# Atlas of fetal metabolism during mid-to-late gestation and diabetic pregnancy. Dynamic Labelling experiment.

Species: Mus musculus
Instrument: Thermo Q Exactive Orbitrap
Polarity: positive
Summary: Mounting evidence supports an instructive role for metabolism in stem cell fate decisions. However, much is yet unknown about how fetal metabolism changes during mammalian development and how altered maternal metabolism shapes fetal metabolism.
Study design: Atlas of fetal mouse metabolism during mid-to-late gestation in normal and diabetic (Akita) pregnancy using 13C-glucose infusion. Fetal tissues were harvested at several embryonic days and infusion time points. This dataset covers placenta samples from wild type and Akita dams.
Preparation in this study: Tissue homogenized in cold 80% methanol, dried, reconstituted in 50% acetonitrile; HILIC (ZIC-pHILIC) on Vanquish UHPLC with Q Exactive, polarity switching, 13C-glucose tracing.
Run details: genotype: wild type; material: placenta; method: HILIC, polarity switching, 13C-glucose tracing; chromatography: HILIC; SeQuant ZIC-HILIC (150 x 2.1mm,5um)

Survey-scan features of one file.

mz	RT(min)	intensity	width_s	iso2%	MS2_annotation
156.1380	1.77	9.1e5	15	-
806.5669	1.77	8.5e5	18	-
149.1322	1.77	7.8e5	12	-
163.1478	1.77	7.5e5	12	-
240.2318	1.77	7.2e5	12	-
135.1166	1.77	7.1e5	15	-
118.0651	1.77	6.6e5	15	-
114.0914	1.77	5.8e5	15	-
71.0853	1.77	5.4e5	9	-
808.5818	1.77	5.3e5	21	-
128.1069	1.77	5.1e5	12	-
210.1850	1.77	5.0e5	15	-
105.0700	1.77	5.0e5	9	-
123.1168	1.77	4.5e5	12	-
170.1172	1.77	4.5e5	12	-
224.2004	1.77	4.0e5	12	-
121.1012	1.77	4.0e5	15	-
196.1692	1.77	3.9e5	12	-
111.0806	1.77	3.8e5	15	-
179.1791	1.77	3.8e5	12	-
107.0857	1.77	3.7e5	12	-
177.1634	1.77	3.6e5	12	-
834.5983	1.77	3.6e5	18	-
780.5501	1.77	3.5e5	21	-
125.0960	1.77	3.5e5	12	-
72.0441	1.77	3.4e5	12	-
135.0802	1.77	3.3e5	12	-
165.1635	1.77	3.3e5	15	-
181.1583	1.77	3.3e5	12	-
151.1479	1.77	3.3e5	12	-
153.0907	1.77	3.2e5	12	-
153.1271	1.77	3.2e5	12	-
182.1537	1.77	3.2e5	12	-
619.6123	1.77	3.0e5	12	-
781.5543	1.77	2.9e5	12	-
191.1790	1.77	2.8e5	9	-
167.1428	1.77	2.7e5	12	-
161.1322	1.77	2.6e5	12	-
83.0847	1.77	2.6e5	15	-
352.2450	1.77	2.5e5	12	-
133.1010	1.77	2.4e5	12	-
139.1115	1.77	2.4e5	15	-
175.1478	1.77	2.3e5	15	-
209.1895	1.77	2.3e5	12	-
147.1164	1.77	2.2e5	12	-
70.8197	1.77	2.2e5	9	-
194.1149	1.77	1.9e5	15	-
137.1322	1.77	1.9e5	15	-
188.1278	1.77	1.9e5	12	-
830.5662	1.77	1.8e5	18	-
195.1740	1.77	1.8e5	12	-
119.0855	1.77	1.7e5	15	-
207.1740	1.77	1.7e5	12	-
189.1635	1.77	1.7e5	12	-
168.1380	1.77	1.6e5	12	-
179.1427	1.77	1.6e5	18	-
81.0692	1.77	1.5e5	9	-
296.2945	1.77	1.5e5	12	-
854.5658	1.77	1.4e5	12	-
706.5356	1.77	1.3e5	15	-
154.1224	1.77	1.3e5	12	-
279.2310	1.77	1.2e5	18	-
754.5341	1.77	1.1e5	15	-
766.5719	1.77	1.1e5	18	-
81.0703	1.77	9.1e4	15	-
256.2629	1.81	3.6e7	12	1
537.5341	1.81	1.0e7	12	-	C34H69N2O2+
112.1123	1.81	4.5e6	18	-	C7H14N+
228.2318	1.81	3.3e6	12	-	C14H29NO [M+H]+
387.1792	1.81	3.0e6	12	-
278.2475	1.81	1.9e6	12	31
758.5674	1.81	1.7e6	18	-	PC 34:2, C42H80NO8P [M+H]+
703.5730	1.81	1.5e6	18	-
296.2574	1.81	1.4e6	12	-
535.5185	1.81	1.1e6	12	-
810.5984	1.81	1.0e6	21	24	PC 38:4, C46H84NO8P [M+H]+
509.5034	1.81	9.7e5	12	-
320.2549	1.81	8.7e5	12	-
786.5987	1.81	8.6e5	21	23
760.5823	1.81	8.4e5	18	22
404.2059	1.81	7.1e5	12	-
297.2895	1.81	6.4e5	12	-
734.5672	1.81	6.0e5	18	-
294.2417	1.81	5.6e5	15	-
701.5570	1.81	4.9e5	12	-
318.2397	1.81	4.7e5	12	-
438.2968	1.81	4.6e5	9	-
261.2211	1.81	3.8e5	12	-
254.2474	1.81	3.7e5	12	-
482.3227	1.81	3.7e5	9	-
732.5513	1.81	3.6e5	21	-
95.0858	1.81	2.1e5	24	-
100.0759	1.81	2.0e5	12	-
804.5489	1.81	2.0e5	21	-
756.5508	1.81	2.0e5	21	-
226.1797	1.81	2.0e5	15	-
238.2163	1.81	1.8e5	12	-
193.1584	1.81	1.4e5	15	-
111.1169	1.81	1.4e5	15	-
325.3204	1.81	1.4e5	12	-
165.1272	1.81	1.3e5	18	-
151.1115	1.81	1.1e5	21	-
97.1016	1.81	1.1e5	12	-
97.0651	1.81	8.1e4	27	-
200.2005	1.86	2.5e6	12	-
283.1170	1.86	8.1e5	12	-
288.2879	1.86	7.5e5	15	-
228.1955	1.86	2.5e5	18	-
832.5807	1.86	1.8e5	21	-
276.2315	1.86	1.7e5	18	-
119.0492	1.86	1.6e5	18	-
158.1538	1.86	1.6e5	18	-
313.1426	1.86	1.1e5	27	-
524.3701	1.91	1.3e7	12	5	LPC 18:0, C26H54NO7P [M+H]+
520.3392	1.91	2.4e6	9	-
400.3414	1.91	2.2e6	9	-
544.3384	1.91	2.1e6	9	-
522.3549	1.91	1.8e6	9	-
546.3521	1.91	1.8e6	9	-
428.3728	1.91	5.9e5	12	-
212.1641	1.91	2.8e5	15	-
302.1955	1.91	2.5e5	9	-
184.0729	1.91	1.5e5	9	-
89.0601	1.91	1.5e5	9	-
195.1377	1.91	1.2e5	18	-
200.1642	1.91	1.1e5	12	-
123.0804	1.91	1.1e5	21	-
496.3387	1.96	2.4e7	12	6	LPC 16:0, C24H50NO7P [M+H]+
518.3208	1.96	3.3e6	12	-
172.1329	1.96	3.0e6	12	-
372.3100	1.96	1.7e6	9	-
109.1013	1.96	1.4e6	24	-
155.1064	1.96	1.4e6	12	-
370.2944	1.96	1.2e6	9	-
104.1072	1.96	7.2e5	12	-	C5H14NO+
173.1170	1.96	5.3e5	9	-
542.3210	1.96	3.6e5	9	-
217.1543	1.96	3.5e5	9	-
347.2208	1.96	2.1e5	9	-
180.1017	1.96	1.9e5	9	-	C10H14NO2+
137.0959	1.96	1.6e5	21	-
79.0217	1.96	1.6e5	94	-
239.1385	1.96	1.1e5	47	-
647.4568	1.96	1.1e5	24	-
146.1173	1.96	8.6e4	12	-
234.1332	2.01	2.7e5	10	-
158.1174	2.01	2.1e5	10	-
120.0808	2.01	2.1e5	12	-
135.1014	2.01	1.8e5	10	-
166.0860	2.01	1.7e5	10	-
141.0908	2.01	1.2e5	16	-
184.1330	2.07	1.4e6	10	-
203.1387	2.07	1.4e6	10	-
170.1173	2.07	8.7e5	13	-
192.1591	2.07	8.1e5	10	-
190.0495	2.07	3.3e5	13	-
185.1282	2.07	2.5e5	10	-
99.0556	2.07	2.3e5	10	-
239.1482	2.07	2.0e5	13	-
86.0969	2.07	1.7e5	13	-
167.1064	2.07	1.6e5	13	-
152.0704	2.07	1.5e5	13	-
176.0373	2.07	1.5e5	10	-
195.1225	2.07	1.2e5	10	-
160.1330	2.07	9.3e4	13	-
144.1017	2.07	8.8e4	16	-
116.0707	2.07	8.2e4	13	-
212.0946	2.12	5.9e6	43	5	C7H18NO4S+
234.0765	2.12	9.8e5	35	4
171.1125	2.12	7.1e5	57	-	C8H15N2O2+
260.1850	2.12	4.2e5	16	-
146.0268	2.12	1.2e5	23	-
300.2888	2.12	1.0e5	20	-
304.2109	2.18	4.5e5	13	-	CAR 8:0;O, C15H29NO5 [M+H]+
104.0708	2.18	1.5e5	149	-	C4H10NO2+
194.0842	2.18	1.3e5	149	-
172.0965	2.23	2.5e5	17	-
258.1692	2.23	1.6e5	54	-
181.0257	2.29	4.5e5	13	-
302.1952	2.29	1.3e5	58	-
298.0959	2.40	4.5e5	24	4	5'-methylthioadenosine, C11H15N5O3S [M+H]+
144.9818	2.45	8.6e4	34	-
118.0863	2.51	1.6e5	125	-	C5H12NO2+
274.9094	2.51	1.0e5	64	-
136.0389	2.63	1.5e5	10	-
134.0267	2.63	9.8e4	14	-
123.0552	2.68	1.7e7	21	-
154.0495	2.68	2.3e5	24	-
124.0522	2.68	1.2e5	21	-
153.0655	2.80	2.0e6	24	1	C7H8N2O2 [M+H]+
246.1692	2.97	5.1e5	48	-
134.0268	2.97	2.5e5	27	-
191.0480	2.97	2.3e5	41	5	C6H11N2O3S+
220.1174	3.02	1.2e6	30	1	pantothenic acid, C9H17NO5 [M+H]+
142.0860	3.02	8.1e4	27	-
141.0656	3.08	2.6e5	50	2	C6H9N2O2+
132.0653	3.08	9.1e4	47	9	C5H10NO3+
232.1538	3.14	8.1e5	40	-	C11H22NO4+
240.1012	3.14	3.9e5	27	49
202.1798	3.19	1.0e5	20	-
151.0612	3.19	9.9e4	30	-
234.1605	3.30	9.7e4	37	-
268.1032	3.41	4.6e5	26	3
79.0217	3.41	1.3e5	17	-
114.0550	3.46	2.2e5	47	9
276.1797	3.52	7.4e5	50	2	CAR 6:0;O, C13H25NO5 [M+H]+
256.1171	3.52	8.1e4	43	-	C12H18NO5+
114.0659	3.57	1.4e5	17	-
136.0615	3.68	3.7e5	23	-
79.0217	3.74	1.3e5	16	-
120.0807	3.79	6.2e6	10	-	C8H10N+
166.0858	3.79	5.1e6	10	-	C9H11NO2 [M+H]+
171.1487	3.79	4.0e5	16	-
103.0544	3.79	3.0e5	13	-
210.0496	3.79	1.8e5	10	-
114.0914	3.79	1.8e5	148	-
204.0433	3.79	1.6e5	26	-	C6H10N3O3S+
118.0651	3.79	1.2e5	13	-
114.0662	3.85	5.1e6	23	-
166.0720	3.85	3.6e5	26	-
149.0594	3.85	1.1e5	10	-
218.1381	3.90	2.8e6	36	-
219.1414	3.90	9.8e5	36	-
220.1448	3.90	2.7e5	36	-
158.1104	3.90	1.1e5	29	-
158.1172	3.96	1.6e7	26	-
198.0868	3.96	1.2e5	32	-
130.0497	4.01	5.5e5	13	-
138.0547	4.01	2.9e5	26	-
241.1539	4.01	1.3e5	68	-
84.0447	4.01	9.2e4	13	-
318.1900	4.06	9.1e4	42	-
200.1277	4.12	1.7e5	29	-
137.0456	4.17	5.5e6	20	-
145.0492	4.17	8.6e5	13	-
84.0448	4.17	4.0e5	13	-
112.0506	4.17	1.7e5	16	-
153.0226	4.17	1.6e5	13	-
175.0011	4.17	8.9e4	26	-
162.0757	4.22	1.1e7	16	2
130.0497	4.22	2.2e6	16	4
116.0706	4.22	1.8e6	16	-
159.0274	4.22	9.9e5	26	-
209.0915	4.22	4.8e5	19	-	Kynurenine, C10H12N2O3 [M+H]+
192.0650	4.22	2.9e5	16	-	C10H10NO3+
184.0575	4.22	1.9e5	16	-
206.0395	4.22	1.6e5	20	-
144.0654	4.22	9.2e4	20	-
136.0754	4.22	8.7e4	19	-
132.1017	4.28	4.9e6	26	-
86.0968	4.28	1.8e6	32	-
234.0763	4.28	8.7e5	45	4
112.0506	4.28	3.0e5	13	-
84.0448	4.28	2.5e5	16	-
176.0655	4.28	9.1e4	23	-
178.0859	4.34	1.2e5	26	-
144.1092	4.34	1.1e5	20	-
144.1016	4.39	4.3e7	26	-
262.1641	4.39	2.0e6	29	1	CAR 5:0;O, C12H23NO5 [M+H]+
217.0676	4.39	5.2e5	23	-
145.0989	4.39	1.6e5	23	-
88.0760	4.39	1.3e5	26	-
144.0959	4.44	2.9e5	26	-
85.0275	4.44	2.0e5	16	-
250.0502	4.44	1.9e5	29	-
204.1226	4.50	1.1e8	28	23	C9H18NO4+
150.0580	4.50	1.8e6	19	5	Methionine, C5H11NO2S [M+H]+
145.0491	4.50	6.2e5	28	26
186.1119	4.50	3.6e5	16	-	C9H16NO3+
76.0762	4.50	1.5e5	19	-
194.0220	4.50	9.4e4	16	-
102.0907	4.50	8.2e4	19	-
133.0315	4.55	9.4e5	19	-
291.0689	4.55	7.1e5	13	-
204.1328	4.55	6.4e5	22	-
205.1209	4.55	4.0e5	25	-
104.0530	4.55	3.9e5	16	-
307.0429	4.55	3.3e5	10	-
85.0290	4.55	3.1e5	28	-
204.1357	4.55	2.9e5	19	-
85.0278	4.55	2.9e5	28	-
204.1102	4.55	2.3e5	19	-
261.1799	4.60	3.5e5	12	-
137.0454	4.65	1.7e6	21	-
118.1897	4.65	1.3e5	28	-
303.1902	4.65	1.2e5	15	-
269.0870	4.65	1.1e5	15	-
118.0815	4.70	3.1e6	25	-
118.0897	4.70	3.0e6	31	77
321.2009	4.70	2.5e6	18	23
118.0919	4.70	1.5e6	31	-
235.1745	4.70	1.7e5	19	-
119.0929	4.70	1.7e5	34	-
118.0906	4.75	3.5e6	28	66
140.0678	4.75	2.5e6	22	-
188.0701	4.75	1.4e6	18	-
118.0802	4.75	1.2e6	25	7
205.0967	4.75	7.6e5	12	-
118.0789	4.75	7.3e5	25	12
118.0944	4.75	6.4e5	25	-
235.1769	4.75	2.8e5	19	-
235.1645	4.80	4.3e7	22	1
119.0894	4.80	3.1e7	28	-
257.1463	4.80	6.0e6	28	1	C10H22N2NaO4+
491.3035	4.80	1.4e6	22	-
374.2248	4.80	5.2e5	22	-
118.0958	4.80	3.9e5	19	-
118.1011	4.80	3.7e5	28	-
156.0417	4.80	3.4e5	28	-
352.2429	4.80	3.2e5	19	-
236.1617	4.80	3.1e5	22	-
118.0759	4.80	3.0e5	28	-
118.1050	4.80	2.6e5	28	-
117.9834	4.80	1.6e5	28	-
176.0913	4.80	9.0e4	16	-
205.1184	4.80	8.0e4	31	-
118.0862	4.85	5.4e8	28	-
273.1200	4.85	2.7e5	25	-
79.0216	4.85	1.7e5	54	-
118.0822	4.91	3.4e6	31	3
218.1380	4.91	2.0e5	31	-	C10H20NO4+
141.0711	4.91	1.3e5	19	-
248.1485	5.01	4.4e6	16	5	CAR 4:0;O, C11H21NO5 [M+H]+
275.1592	5.06	8.8e4	26	-
138.0547	5.12	7.1e6	19	-
186.1121	5.12	8.4e4	13	-
234.0764	5.17	5.8e5	36	-
166.0859	5.17	4.1e5	23	-
155.0423	5.17	1.3e5	20	-
162.1121	5.17	8.3e4	23	-
170.0920	5.23	1.8e6	17	-	C7H12N3O2+
115.0503	5.23	8.3e5	20	1
133.0606	5.23	6.1e5	20	-
112.0507	5.23	3.1e5	20	3
124.0868	5.23	2.9e5	20	-
90.0553	5.23	2.6e5	20	-
217.0677	5.23	1.1e5	20	13
162.0498	5.23	8.2e4	17	-
104.0708	5.29	9.0e5	20	-	C4H10NO2+
148.0965	5.29	1.5e5	30	-
267.0578	5.29	1.1e5	17	-
188.1277	5.40	2.6e5	24	-
144.9272	5.40	1.8e5	36	-
190.0121	5.46	1.3e5	17	-
174.0383	5.46	8.2e4	17	-
130.0861	5.52	6.2e5	20	-	C6H12NO2+
176.1277	5.52	5.4e5	23	-	C8H18NO3+
123.0439	5.52	3.6e5	14	-
203.1386	5.52	2.2e5	27	3
216.1224	5.52	1.3e5	30	-
182.0808	5.57	1.9e6	13	-
136.0754	5.57	9.4e5	13	-	C8H10NO+
165.0543	5.57	9.0e5	13	-
144.1016	5.57	5.1e5	24	-
166.0719	5.57	3.5e5	20	-
140.0679	5.57	2.5e5	13	-
119.0490	5.57	2.2e5	13	-
147.0437	5.57	1.7e5	13	-
257.1462	5.57	1.5e5	13	-
234.1328	5.57	1.4e5	20	11
226.0443	5.57	8.3e4	13	-
189.1229	5.62	2.1e5	16	-
166.0529	5.62	1.5e5	13	-
240.1083	5.62	1.5e5	20	-
116.0655	5.68	1.7e5	20	21
116.0741	5.68	1.2e5	23	-
119.0894	5.73	2.3e6	17	-
235.1644	5.73	1.1e6	14	-	C10H23N2O4+
118.0817	5.73	3.3e5	14	18
205.1259	5.73	3.2e5	14	-
118.0827	5.73	2.4e5	14	25
120.0904	5.73	1.8e5	14	-
138.0546	5.73	1.4e5	14	-
158.1173	5.73	1.3e5	30	-
194.0841	5.73	1.3e5	57	-
80.9483	5.73	1.0e5	14	-
169.0352	5.73	8.6e4	10	-
116.0706	5.79	4.7e7	17	2
212.0945	5.79	7.8e6	54	5	C7H18NO4S+
160.0964	5.79	1.6e6	17	-	C7H14NO3+
70.0657	5.79	9.1e5	10	2
152.0563	5.79	6.3e5	17	-	C5H6N5O+
284.0980	5.79	3.1e5	13	-
112.8959	5.79	2.9e5	17	-
119.0806	5.79	2.1e5	17	-
247.0569	5.79	1.9e5	13	-
175.0572	5.79	1.9e5	13	-
117.0678	5.79	1.8e5	17	-
322.0537	5.79	1.5e5	17	7
327.1572	5.79	1.3e5	17	-
96.9220	5.79	9.4e4	20	-
229.1176	5.79	8.8e4	44	-
114.8928	5.79	8.1e4	17	-
143.0811	5.85	1.9e5	10	-
100.0759	5.85	1.1e5	20	-
282.1186	5.85	9.2e4	17	-
146.0808	5.90	8.7e5	17	-
250.0501	5.90	6.8e5	53	-	C7H17KNO4S+
259.0916	5.90	3.0e5	13	-	C10H15N2O6+
128.9533	5.90	1.4e5	20	-
